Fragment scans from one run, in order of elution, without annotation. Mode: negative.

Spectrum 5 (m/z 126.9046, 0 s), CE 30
126.9041 = 100

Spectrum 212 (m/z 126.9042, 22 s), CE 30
126.9043 = 100

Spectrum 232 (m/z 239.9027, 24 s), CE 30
132.8579 = 100

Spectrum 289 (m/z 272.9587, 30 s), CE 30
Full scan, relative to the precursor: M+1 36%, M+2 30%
114.9881 = 100

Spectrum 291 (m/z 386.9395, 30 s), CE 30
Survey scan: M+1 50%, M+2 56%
114.9882 = 77; 158.9783 = 100

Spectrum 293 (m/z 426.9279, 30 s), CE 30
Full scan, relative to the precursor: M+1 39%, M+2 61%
198.9578 = 100; 200.9736 = 54; 216.9686 = 80

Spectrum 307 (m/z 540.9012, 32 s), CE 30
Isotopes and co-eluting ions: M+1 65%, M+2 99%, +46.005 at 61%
114.9894 = 68; 158.9778 = 100; 244.9647 = 57; 272.9606 = 26

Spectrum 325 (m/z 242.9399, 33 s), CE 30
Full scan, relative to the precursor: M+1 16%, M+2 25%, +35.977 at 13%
114.9884 = 100; 130.9831 = 16

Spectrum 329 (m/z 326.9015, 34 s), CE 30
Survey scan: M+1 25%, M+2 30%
114.9884 = 100; 130.9836 = 16; 158.9777 = 16

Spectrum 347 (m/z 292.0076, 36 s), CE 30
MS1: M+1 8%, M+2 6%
127.0394 = 6; 191.0560 = 100

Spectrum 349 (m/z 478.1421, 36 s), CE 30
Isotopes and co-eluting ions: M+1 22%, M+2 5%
135.9211 = 100

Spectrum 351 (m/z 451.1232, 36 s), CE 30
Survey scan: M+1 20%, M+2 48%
108.9019 = 100

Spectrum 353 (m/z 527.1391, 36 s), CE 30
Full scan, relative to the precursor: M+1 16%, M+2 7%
110.9857 = 13; 185.0217 = 100

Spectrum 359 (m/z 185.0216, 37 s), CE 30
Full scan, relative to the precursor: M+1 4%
110.9855 = 100

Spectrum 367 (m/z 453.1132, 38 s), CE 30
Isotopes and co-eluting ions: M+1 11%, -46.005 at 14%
110.8987 = 100; 110.9857 = 63; 317.0574 = 39

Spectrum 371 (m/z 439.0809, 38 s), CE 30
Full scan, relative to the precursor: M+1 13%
152.9946 = 45; 185.0232 = 100

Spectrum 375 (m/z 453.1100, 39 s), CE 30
110.9851 = 100; 317.0528 = 74

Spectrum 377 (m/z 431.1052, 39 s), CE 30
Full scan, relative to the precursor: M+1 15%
191.0563 = 100

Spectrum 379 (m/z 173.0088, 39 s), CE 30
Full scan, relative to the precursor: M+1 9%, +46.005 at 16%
111.0073 = 100

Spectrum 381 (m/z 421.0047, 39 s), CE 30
111.0084 = 100; 129.0189 = 9; 130.9969 = 6; 154.9995 = 4; 173.0100 = 15; 191.0199 = 41;
191.0556 = 71

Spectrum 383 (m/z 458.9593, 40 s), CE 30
111.0080 = 95; 129.0198 = 23; 191.0194 = 100; 191.0564 = 60

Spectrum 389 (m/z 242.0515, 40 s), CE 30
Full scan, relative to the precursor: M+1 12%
189.9195 = 100

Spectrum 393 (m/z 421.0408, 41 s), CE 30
111.0083 = 100; 129.0177 = 5; 191.0196 = 38; 191.0554 = 20

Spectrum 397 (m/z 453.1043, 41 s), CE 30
110.9856 = 88; 317.0541 = 100

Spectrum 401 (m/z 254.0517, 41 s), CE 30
127.0404 = 13; 191.0563 = 100

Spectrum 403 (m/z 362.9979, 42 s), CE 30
111.0093 = 100; 115.0036 = 36; 133.0149 = 38; 191.0205 = 31

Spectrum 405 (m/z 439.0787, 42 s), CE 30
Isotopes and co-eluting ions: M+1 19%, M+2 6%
197.5307 = 100

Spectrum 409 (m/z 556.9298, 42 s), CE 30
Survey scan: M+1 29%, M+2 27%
111.0081 = 34; 191.0201 = 100; 307.3360 = 7; 311.9553 = 9

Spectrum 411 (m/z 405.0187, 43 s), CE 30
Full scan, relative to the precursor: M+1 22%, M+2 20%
111.0098 = 29; 125.0100 = 100; 168.9979 = 44; 196.9942 = 92; 229.0518 = 15; 301.0403 = 18

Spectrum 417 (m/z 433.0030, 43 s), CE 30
111.0088 = 100; 129.0194 = 16; 191.0182 = 49

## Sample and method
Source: Ipomoea batatas
MS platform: Shimadzu LCMS-9030
Study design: Leaf metabolite profiles of four sweet potato cultivars grown in a randomized block trial in South Africa were compared by untargeted LC-MS. The aim was to find biochemical differences between cultivars.
Preparation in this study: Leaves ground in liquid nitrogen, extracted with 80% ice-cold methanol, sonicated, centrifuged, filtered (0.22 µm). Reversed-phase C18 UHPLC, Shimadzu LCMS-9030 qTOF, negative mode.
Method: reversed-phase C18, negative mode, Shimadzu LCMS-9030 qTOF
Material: leaves
Strain: Blesbok
Extract: 80% methanol
Dataset: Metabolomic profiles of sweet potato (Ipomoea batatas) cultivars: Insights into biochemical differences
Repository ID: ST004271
